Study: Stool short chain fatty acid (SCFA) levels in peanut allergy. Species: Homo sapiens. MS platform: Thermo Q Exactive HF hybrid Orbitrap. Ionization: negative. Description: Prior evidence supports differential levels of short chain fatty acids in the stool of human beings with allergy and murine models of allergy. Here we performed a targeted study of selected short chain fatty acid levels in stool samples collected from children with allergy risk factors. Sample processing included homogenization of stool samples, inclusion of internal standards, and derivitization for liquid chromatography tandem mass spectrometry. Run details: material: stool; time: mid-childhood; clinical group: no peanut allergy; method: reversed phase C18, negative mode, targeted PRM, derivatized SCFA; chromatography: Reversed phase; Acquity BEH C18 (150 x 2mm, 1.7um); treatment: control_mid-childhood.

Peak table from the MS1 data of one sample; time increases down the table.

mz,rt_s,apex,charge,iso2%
156.9149,257,1.2e4,-,-
228.9601,257,8.8e3,-,-
402.8550,257,7.2e3,-,-
255.9510,257,6.7e3,-,-
177.8441,257,5.7e3,-,-
301.9344,257,1.8e4,-,-
171.0267,257,1.2e4,-,-
464.8787,257,1.0e4,-,-
156.9867,257,1.0e4,-,-
482.8120,257,8.0e3,-,-
392.8699,257,7.8e3,-,-
200.8897,257,7.5e3,-,-
181.9465,257,1.5e4,-,-
363.8697,257,1.4e4,-,-
372.9041,257,1.4e4,-,-
320.1366,257,1.1e4,-,-
308.9164,257,6.7e3,-,-
320.8911,257,6.4e3,-,-
157.0862,258,7.3e3,-,-
226.0695,258,6.4e3,-,-
354.8355,258,8.0e3,-,-
303.9322,258,7.2e3,-,-
265.0308,258,1.7e4,-,-
194.9460,258,1.1e4,-,-
276.9223,258,1.0e4,-,-
365.8895,258,9.6e3,-,-
169.9067,258,7.8e3,-,-
194.9266,258,7.7e3,-,-
223.9179,258,6.3e3,-,-
406.2576,259,1.5e4,-,-
172.9289,259,9.5e3,-,-
285.9269,259,8.7e3,-,-
162.9816,259,8.4e3,-,-
327.8596,259,7.4e3,-,-
335.8745,259,6.2e3,-,-
242.8873,259,8.0e3,-,-
259.9097,259,6.5e3,-,-
399.9201,259,2.3e4,-,-
196.9464,259,1.7e4,-,-
400.9096,259,7.7e3,-,-
204.9365,259,7.4e3,-,-
303.9502,259,5.6e3,-,-
237.8974,259,1.1e4,-,-
170.8325,259,7.1e3,-,-
447.8272,259,6.3e3,-,-
334.9115,260,1.7e4,-,-
226.8992,260,9.9e3,-,-
172.9364,260,8.5e3,-,-
222.9834,260,7.9e3,-,-
176.8835,260,5.4e3,-,-
226.9178,260,2.5e4,-,-
167.8359,260,1.9e4,-,-
305.9179,260,1.5e4,-,-
223.9021,260,1.5e4,-,-
181.9370,260,1.5e4,-,-
429.8599,260,1.2e4,-,-
389.8917,260,7.4e3,-,-
231.8712,260,7.1e3,-,-
235.8617,260,2.3e4,-,-
196.9464,260,1.8e4,-,-
207.8777,260,1.4e4,-,-
247.8504,260,1.1e4,-,-
189.0295,260,7.8e3,-,-
303.9377,260,7.1e3,-,-
266.8824,260,6.5e3,-,-
388.8006,260,5.9e3,-,-
301.8239,260,5.4e3,-,-
183.0269,260,1.5e4,-,-
239.8871,260,7.5e3,-,-
191.1073,260,7.0e3,-,-
336.8910,260,6.7e3,-,-
308.9164,260,6.2e3,-,-
345.8644,261,1.2e4,-,-
159.9644,261,7.7e3,-,-
277.9368,261,7.0e3,-,-
191.9295,261,6.8e3,-,-
342.8434,261,6.5e3,-,-
157.8715,261,6.0e3,-,-
194.9365,261,9.8e3,-,-
166.9425,261,8.0e3,-,-
247.8848,261,8.0e3,-,-
174.9143,261,7.8e3,-,-
239.8967,261,6.0e3,-,-
281.0893,261,1.2e4,-,-
287.8502,261,8.5e3,-,-
191.9311,261,8.0e3,-,-
164.0458,261,7.8e3,-,-
202.9179,261,7.6e3,-,-
276.9865,261,7.3e3,-,-
259.8557,261,7.2e3,-,-
276.8796,261,5.3e3,-,-
172.9818,262,8.2e3,-,-
341.9658,262,7.6e3,-,-
295.9055,262,6.5e3,-,-
171.8311,262,6.3e3,-,-
171.1019,262,8.3e3,-,-
303.9321,262,7.8e3,-,-
287.9127,262,7.6e3,-,-
395.9616,262,6.0e3,-,-
222.8990,262,5.9e3,-,-
277.9230,262,5.0e3,-,-
386.1209,262,1.9e4,-,-
240.8707,262,7.7e3,-,-
382.8386,262,7.5e3,-,-
168.9886,262,7.1e3,-,-
259.9098,262,6.1e3,-,-
169.0499,262,7.0e3,-,-
303.9501,262,6.7e3,-,-
169.9067,262,6.2e3,-,-
187.0970,263,1.2e4,-,-
155.9306,263,8.5e3,-,-
320.8865,263,7.5e3,-,-
261.9783,263,6.1e3,-,-
214.1446,263,4.9e3,-,-
222.9155,263,1.1e4,-,-
255.8818,263,7.6e3,-,-
292.9870,263,6.6e3,-,-
248.9094,263,5.9e3,-,-
160.8412,263,5.4e3,-,-
405.8766,264,6.3e3,-,-
153.0297,264,5.9e3,-,-
171.0193,264,1.2e4,-,-
155.0453,264,9.3e3,-,-
209.9292,264,5.4e3,-,-
355.8557,264,5.4e3,-,-
196.0692,264,5.0e3,-,-
185.0426,264,1.4e4,-,-
156.9244,264,1.3e4,-,-
226.9004,264,1.1e4,-,-
294.9150,264,1.0e4,-,-
426.8072,264,9.1e3,-,-
252.8837,264,8.3e3,-,-
226.0695,264,7.7e3,-,-
211.9078,264,6.9e3,-,-
200.8803,264,6.7e3,-,-
228.9601,264,6.5e3,-,-
210.9496,264,6.2e3,-,-
430.8628,264,5.3e3,-,-
163.8966,264,5.1e3,-,-
244.9854,264,8.1e3,-,-
294.9857,264,7.8e3,-,-
421.8439,264,7.2e3,-,-
185.0062,264,6.2e3,-,-
385.8681,264,5.6e3,-,-
342.8435,265,9.3e3,-,-
231.8712,265,7.5e3,-,-
191.9293,265,6.6e3,-,-
464.8789,265,6.2e3,-,-
267.0464,265,9.8e3,-,-
190.9041,265,7.0e3,-,-
277.9369,265,6.5e3,-,-
261.0841,265,4.4e3,-,-
402.8549,265,8.6e3,-,-
380.0715,265,7.5e3,-,-
287.9132,265,7.4e3,-,-
159.9810,265,7.2e3,-,-
160.8412,265,6.3e3,-,-
291.9890,265,6.2e3,-,-
414.7897,266,6.5e3,-,-
365.8896,266,6.3e3,-,-
207.9841,266,1.1e4,-,-
191.9310,266,8.2e3,-,-
395.9616,266,6.5e3,-,-
288.9367,266,5.5e3,-,-
223.9020,266,1.4e4,-,-
235.9901,266,2.0e4,-,-
299.8414,266,7.3e3,-,-
164.0458,266,5.7e3,-,-
243.9262,266,5.5e3,-,-
187.0138,267,1.1e4,-,-
198.0460,267,6.6e3,-,-
323.8692,267,7.5e3,-,-
244.9602,267,7.0e3,-,-
248.9094,267,6.7e3,-,-
184.0230,267,5.8e3,-,-
207.8777,267,1.0e4,-,-
246.0633,267,9.6e3,-,-
455.8217,267,5.0e3,-,-
211.9141,267,8.4e3,-,-
389.8916,267,7.2e3,-,-
353.8572,268,1.2e4,-,-
228.9027,268,7.6e3,-,-
172.9364,268,7.3e3,-,-
426.0772,268,1.3e4,-,-
350.1473,268,1.3e4,-,-
223.9179,269,8.5e3,-,-
199.0971,269,6.9e3,-,-
363.8761,269,6.1e3,-,-
211.0972,269,5.9e3,-,-
328.8947,269,5.7e3,-,-
430.8629,269,5.3e3,-,-
313.0874,269,1.3e4,-,-
196.9464,269,1.7e4,-,-
235.8630,269,1.7e4,-,-
215.9262,269,5.5e3,-,-
180.9294,269,7.3e3,-,-
228.9825,269,6.9e3,-,-
368.8899,269,6.7e3,-,-
359.1538,269,5.9e3,-,-
154.8976,269,5.6e3,-,-
204.9663,269,5.4e3,-,-
353.8560,270,1.2e4,-,-
246.9364,270,6.8e3,-,-
464.8787,270,6.4e3,-,-
177.9402,270,4.6e3,-,-
191.9302,270,9.0e3,-,-
175.9680,270,7.2e3,-,-
395.9615,270,6.1e3,-,-
204.9364,270,5.9e3,-,-
200.0923,270,5.4e3,-,-
261.9782,270,5.3e3,-,-
154.0137,270,5.3e3,-,-
208.9732,270,5.3e3,-,-
155.9306,270,6.5e3,-,-
173.1176,270,6.3e3,-,-
456.1780,270,2.1e4,1,-
191.1072,270,5.9e3,-,-
162.8383,271,6.9e3,-,-
194.9326,271,6.0e3,-,-
249.0302,271,5.6e3,-,-
382.8386,271,4.4e3,-,-
370.8865,271,9.3e3,-,-
158.9902,271,7.2e3,-,-
218.9631,271,6.4e3,-,-
322.9139,271,6.2e3,-,-
291.9890,271,5.4e3,-,-
194.9881,271,5.2e3,-,-
353.8562,272,1.1e4,-,-
249.9419,272,6.9e3,-,-
157.0861,272,6.3e3,-,-
228.9600,272,5.5e3,-,-
181.9313,272,5.1e3,-,-
150.9460,272,6.2e3,-,-
225.0075,272,5.9e3,-,-
239.8967,272,5.2e3,-,-
317.9515,272,5.2e3,-,-
247.9624,272,7.4e3,-,-
325.8674,272,4.9e3,-,-
327.8595,272,4.9e3,-,-
320.1002,272,1.2e4,-,-
289.0239,272,1.1e4,-,-
157.8715,272,8.5e3,-,-
223.0916,272,5.2e3,-,-
191.9309,273,7.0e3,-,-
190.9041,273,6.5e3,-,-
194.9266,273,6.4e3,-,-
392.8699,273,4.9e3,-,-
171.0192,273,7.9e3,-,-
311.8337,273,5.3e3,-,-
211.0972,273,4.7e3,-,-
319.8878,273,8.6e3,-,-
286.9699,273,6.5e3,-,-
208.9828,273,4.9e3,-,-
200.0924,273,4.3e3,-,-
216.0129,273,7.4e3,-,-
212.0975,273,4.9e3,-,-
266.0897,274,1.3e4,-,-
401.8855,274,1.2e4,-,-
196.8942,274,6.2e3,-,-
359.8622,274,5.3e3,-,-
283.9542,274,7.1e3,-,-
210.9621,274,6.9e3,-,-
259.9097,274,6.3e3,-,-
159.0848,274,6.2e3,-,-
181.0156,274,6.1e3,-,-
341.9658,274,5.7e3,-,-
249.0297,274,5.7e3,-,-
154.8976,274,5.4e3,-,-
247.8848,274,5.3e3,-,-
290.8987,274,5.1e3,-,-
247.9624,274,5.1e3,-,-
179.9021,274,4.5e3,-,-
222.9834,275,9.8e3,-,-
303.9321,275,6.4e3,-,-
307.8750,275,5.8e3,-,-
227.0388,275,5.5e3,-,-
208.9733,275,5.5e3,-,-
385.8681,275,3.9e3,-,-
185.0062,275,7.5e3,-,-
191.9289,275,6.7e3,-,-
194.9882,275,5.4e3,-,-
249.9187,275,5.3e3,-,-
379.8397,275,5.1e3,-,-
255.9510,275,4.6e3,-,-
180.9228,275,7.1e3,-,-
171.1019,275,7.0e3,-,-
382.8385,275,6.5e3,-,-
354.8355,275,6.5e3,-,-
293.0613,275,1.7e4,-,-
235.8636,275,1.1e4,-,-
174.9964,275,7.7e3,-,-
363.8760,275,6.8e3,-,-
211.0972,275,5.9e3,-,-
325.8960,275,5.4e3,-,-
292.9870,276,8.3e3,-,-
405.8766,276,5.7e3,-,-
289.8904,276,5.6e3,-,-
150.9335,276,5.4e3,-,-
215.9262,276,5.3e3,-,-
438.2296,276,1.2e4,-,-
328.8947,276,6.9e3,-,-
242.8872,276,6.6e3,-,-
277.9368,276,6.3e3,-,-
255.9184,276,5.9e3,-,-
287.9163,276,5.2e3,-,-
247.8848,276,5.1e3,-,-
196.9464,277,1.7e4,-,-
226.9006,277,7.5e3,-,-
299.8278,277,6.7e3,-,-
311.9346,277,5.8e3,-,-
299.8413,277,5.6e3,-,-
280.9195,277,5.2e3,-,-
353.8570,277,1.1e4,-,-
294.9857,277,6.0e3,-,-
200.1288,277,5.5e3,-,-
244.9477,277,5.5e3,-,-
216.9091,277,5.3e3,-,-
358.8104,277,4.6e3,-,-
157.8710,277,8.2e3,-,-
171.0192,277,7.1e3,-,-
316.8490,277,5.1e3,-,-
222.9060,277,8.3e3,-,-
213.9635,277,5.9e3,-,-
222.8989,277,5.8e3,-,-
181.9169,277,5.0e3,-,-
160.8412,278,6.4e3,-,-
322.1522,278,6.1e3,-,-
303.9321,278,5.5e3,-,-
237.8974,278,9.6e3,-,-
170.8325,278,6.0e3,-,-
354.8582,278,5.4e3,-,-
354.8355,278,5.3e3,-,-
383.8516,278,5.2e3,-,-
235.8611,278,1.9e4,-,-
174.9142,278,7.9e3,-,-
248.8908,278,5.9e3,-,-
355.8556,278,5.6e3,-,-
325.8672,278,4.9e3,-,-
199.0971,278,4.8e3,-,-
157.8715,278,1.1e4,-,-
242.8872,278,5.5e3,-,-
468.8970,278,5.4e3,-,-
373.9055,278,4.9e3,-,-
208.9733,278,4.2e3,-,-
464.8788,279,5.5e3,-,-
194.9881,279,4.8e3,-,-
277.9066,279,6.3e3,-,-
204.9019,279,5.5e3,-,-
333.0184,279,4.8e3,-,-
240.8707,279,4.8e3,-,-
154.9457,279,4.5e3,-,-
303.9377,279,6.2e3,-,-
352.1629,279,5.7e3,-,-
204.9365,279,5.5e3,-,-
354.8959,280,8.2e3,-,-
249.0297,280,5.4e3,-,-
218.9700,280,5.0e3,-,-
211.9078,280,5.0e3,-,-
235.9900,280,1.8e4,-,-
248.8870,280,9.6e3,-,-
159.9644,280,5.7e3,-,-
194.9266,280,5.1e3,-,-
181.9313,280,4.9e3,-,-
228.9825,280,5.6e3,-,-
311.9347,280,5.4e3,-,-
216.9092,280,5.1e3,-,-
184.0973,280,4.9e3,-,-
185.9155,280,6.1e3,-,-
181.0155,280,5.9e3,-,-
198.0460,280,5.7e3,-,-
402.8990,281,5.2e3,-,-
285.9270,281,5.1e3,-,-
342.8435,281,4.6e3,-,-
174.9959,281,8.1e3,-,-
250.0444,281,5.9e3,-,-
382.8385,281,5.8e3,-,-
259.9097,281,5.8e3,-,-
269.9261,281,5.5e3,-,-
158.9902,281,4.4e3,-,-
154.8976,281,6.9e3,-,-
227.0386,281,5.7e3,-,-
173.1176,281,5.1e3,-,-
243.9262,281,4.8e3,-,-
342.0944,281,1.3e4,-,-
353.8562,281,9.2e3,-,-
204.9663,281,5.9e3,-,-
215.9263,281,5.7e3,-,-
341.9657,281,5.6e3,-,-
255.9510,281,5.4e3,-,-
184.8966,282,6.0e3,-,-
261.9198,282,5.9e3,-,-
287.9162,282,5.3e3,-,-
442.8944,282,5.1e3,-,-
329.9373,282,5.0e3,-,-
359.1538,282,4.1e3,-,-
457.1816,282,1.2e4,-,-
203.8440,282,5.7e3,-,-
244.9478,282,5.6e3,-,-
208.9732,282,5.6e3,-,-
211.9141,282,5.5e3,-,-
